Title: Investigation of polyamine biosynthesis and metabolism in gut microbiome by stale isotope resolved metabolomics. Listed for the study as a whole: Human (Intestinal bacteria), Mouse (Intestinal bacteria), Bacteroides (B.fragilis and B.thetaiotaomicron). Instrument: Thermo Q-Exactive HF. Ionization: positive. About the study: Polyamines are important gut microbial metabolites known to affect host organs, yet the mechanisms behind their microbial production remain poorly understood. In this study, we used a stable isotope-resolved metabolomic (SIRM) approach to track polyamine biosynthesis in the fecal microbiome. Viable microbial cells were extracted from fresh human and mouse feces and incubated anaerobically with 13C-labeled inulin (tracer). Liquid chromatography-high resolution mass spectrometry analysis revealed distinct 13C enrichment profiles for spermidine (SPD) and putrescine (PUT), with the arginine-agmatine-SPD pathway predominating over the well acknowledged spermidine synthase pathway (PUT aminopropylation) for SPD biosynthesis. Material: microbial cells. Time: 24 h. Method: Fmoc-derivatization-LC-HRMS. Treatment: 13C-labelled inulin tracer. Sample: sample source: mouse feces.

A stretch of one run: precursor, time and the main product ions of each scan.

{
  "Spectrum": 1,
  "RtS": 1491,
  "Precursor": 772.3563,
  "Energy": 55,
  "peak_list": [[55.0661,881],[70.9216,987],[77.8892,1000],[104.0702,959]]
}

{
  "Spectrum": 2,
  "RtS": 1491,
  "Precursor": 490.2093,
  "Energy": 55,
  "peak_list": [[60.2626,774],[72.7479,844],[76.5255,812],[77.4255,888],[157.9723,886],[167.3642,1000]]
}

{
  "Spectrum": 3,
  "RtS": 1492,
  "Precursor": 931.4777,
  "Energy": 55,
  "peak_list": [[71.0962,666],[73.8802,667],[79.1100,766],[330.7898,895],[627.5392,1000],[735.7621,844]]
}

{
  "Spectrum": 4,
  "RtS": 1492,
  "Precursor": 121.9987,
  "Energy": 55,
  "peak_list": [[57.0815,762],[71.1665,923],[101.2462,877],[108.9555,1000]]
}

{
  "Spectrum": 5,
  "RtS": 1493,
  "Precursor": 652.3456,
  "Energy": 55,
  "peak_list": [[63.9643,705],[183.9544,1000],[220.9690,722],[266.2672,876],[282.8997,862]]
}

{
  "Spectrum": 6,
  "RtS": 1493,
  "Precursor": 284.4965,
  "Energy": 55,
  "peak_list": [[74.9920,924],[80.9520,958],[82.9361,816],[141.1334,836],[157.9173,1000]]
}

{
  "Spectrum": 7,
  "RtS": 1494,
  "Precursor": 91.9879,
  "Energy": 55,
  "peak_list": [[57.4036,764],[60.0228,808],[72.8068,819],[74.0604,978],[85.2815,1000]]
}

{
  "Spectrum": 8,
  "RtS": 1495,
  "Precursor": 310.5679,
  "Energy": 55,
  "peak_list": [[68.0032,949],[103.0708,896],[109.0604,908],[248.7296,1000]]
}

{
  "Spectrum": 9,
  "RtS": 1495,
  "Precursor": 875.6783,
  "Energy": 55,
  "peak_list": [[91.9871,865],[263.0330,915],[489.5406,874],[551.7496,1000],[737.6948,985]]
}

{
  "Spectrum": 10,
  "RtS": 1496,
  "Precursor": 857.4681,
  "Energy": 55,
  "peak_list": [[114.9152,864],[212.0827,919],[287.9659,808],[465.9046,1000]]
}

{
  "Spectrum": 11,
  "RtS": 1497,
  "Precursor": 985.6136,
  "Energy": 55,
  "peak_list": [[68.9979,643],[72.0236,679],[72.0526,655],[88.0551,647],[160.1394,765],[171.9951,1000],[655.4344,818],[791.9823,995]]
}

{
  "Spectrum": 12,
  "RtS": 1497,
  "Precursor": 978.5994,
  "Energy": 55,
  "peak_list": [[95.9293,744],[117.0287,836],[442.0356,759],[476.5690,915],[540.8702,877],[675.3091,1000],[790.0208,897]]
}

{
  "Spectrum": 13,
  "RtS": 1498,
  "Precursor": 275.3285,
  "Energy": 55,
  "peak_list": [[54.9499,639],[100.9160,1000],[117.9438,783],[146.1206,791],[225.8757,780]]
}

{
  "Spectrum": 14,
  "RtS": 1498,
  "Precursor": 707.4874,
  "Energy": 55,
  "peak_list": [[83.9707,888],[92.8606,892],[162.1105,1000],[348.9877,875]]
}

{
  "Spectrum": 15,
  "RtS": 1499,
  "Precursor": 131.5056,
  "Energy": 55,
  "peak_list": [[51.3314,786],[56.6532,935],[57.4636,979],[59.6069,906],[61.6400,1000],[79.1773,916]]
}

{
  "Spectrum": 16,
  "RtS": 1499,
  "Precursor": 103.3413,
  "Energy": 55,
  "peak_list": [[55.9427,904],[58.8353,832],[61.4444,996],[68.8443,933],[77.1802,1000],[82.5240,945]]
}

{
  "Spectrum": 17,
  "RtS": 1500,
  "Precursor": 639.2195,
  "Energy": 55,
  "peak_list": [[58.3013,708],[58.7300,801],[66.8660,835],[70.3522,792],[77.8214,986],[88.4834,980],[94.5273,931],[97.1313,863],[171.5155,1000],[434.1168,996]]
}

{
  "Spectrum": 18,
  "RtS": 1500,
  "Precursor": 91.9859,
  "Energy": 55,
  "peak_list": [[51.4277,1000],[54.2147,836],[55.2093,958],[69.4332,934]]
}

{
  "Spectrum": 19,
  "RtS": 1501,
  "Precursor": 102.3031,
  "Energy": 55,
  "peak_list": [[62.6619,902],[75.3442,963],[78.0416,868],[81.3283,1000]]
}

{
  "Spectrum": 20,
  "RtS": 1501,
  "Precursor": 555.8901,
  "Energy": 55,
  "peak_list": [[79.1031,739],[90.9653,792],[344.7071,1000],[397.0064,877],[530.2689,948]]
}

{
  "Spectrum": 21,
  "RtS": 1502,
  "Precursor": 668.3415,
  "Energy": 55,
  "peak_list": [[51.2150,773],[53.4686,720],[59.1529,777],[60.5291,930],[90.1921,869],[106.1544,1000],[149.9205,933],[183.9031,957],[298.7781,967]]
}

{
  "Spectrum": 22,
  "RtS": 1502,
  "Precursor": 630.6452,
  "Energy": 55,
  "peak_list": [[52.8634,883],[65.8363,934],[68.3299,834],[71.4559,914],[150.6340,914],[247.3832,1000]]
}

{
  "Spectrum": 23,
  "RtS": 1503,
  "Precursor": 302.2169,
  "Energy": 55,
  "peak_list": [[50.7716,787],[64.5797,819],[65.2665,897],[76.6456,805],[77.8026,813],[79.2774,815],[91.7792,982],[99.0370,990],[135.9045,1000],[171.4074,839]]
}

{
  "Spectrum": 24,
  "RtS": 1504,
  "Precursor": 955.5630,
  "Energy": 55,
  "peak_list": [[67.9323,807],[152.0264,805],[158.8151,996],[167.1383,812],[179.8947,910],[187.1138,828],[303.0980,936],[462.9368,882],[602.3523,927],[629.3427,989],[823.5013,1000]]
}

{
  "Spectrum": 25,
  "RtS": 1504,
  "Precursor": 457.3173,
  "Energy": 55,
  "peak_list": [[85.5552,880],[88.4110,827],[91.8260,829],[100.5769,978],[111.4957,920],[145.4542,835],[150.1488,971],[249.7593,889],[331.9982,1000],[334.4851,923]]
}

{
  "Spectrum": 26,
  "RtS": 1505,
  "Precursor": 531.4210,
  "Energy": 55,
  "peak_list": [[55.4734,806],[55.4767,955],[64.2712,847],[71.7069,783],[86.7161,866],[96.4231,871],[101.3843,951],[102.1654,968],[110.7337,995],[234.5028,922],[408.3127,1000],[425.0955,933]]
}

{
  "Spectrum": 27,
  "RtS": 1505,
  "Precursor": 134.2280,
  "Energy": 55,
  "peak_list": [[51.5586,792],[55.9425,911],[61.5275,909],[79.2943,848],[82.3850,914],[127.2468,1000]]
}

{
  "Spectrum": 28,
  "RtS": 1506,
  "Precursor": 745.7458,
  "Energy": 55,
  "peak_list": [[86.8296,909],[112.5588,882],[130.7882,878],[295.1045,835],[319.1597,1000]]
}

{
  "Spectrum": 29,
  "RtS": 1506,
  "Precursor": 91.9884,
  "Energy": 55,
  "peak_list": [[55.8224,849],[56.6891,776],[58.5736,857],[67.8905,861],[70.0949,899],[80.0073,1000]]
}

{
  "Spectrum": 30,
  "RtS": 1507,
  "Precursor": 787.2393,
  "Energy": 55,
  "peak_list": [[57.2945,779],[63.7918,867],[68.6838,683],[106.2252,825],[117.2693,735],[134.8873,740],[140.5386,798],[154.5285,769],[317.6397,782],[385.6268,1000],[471.2495,892]]
}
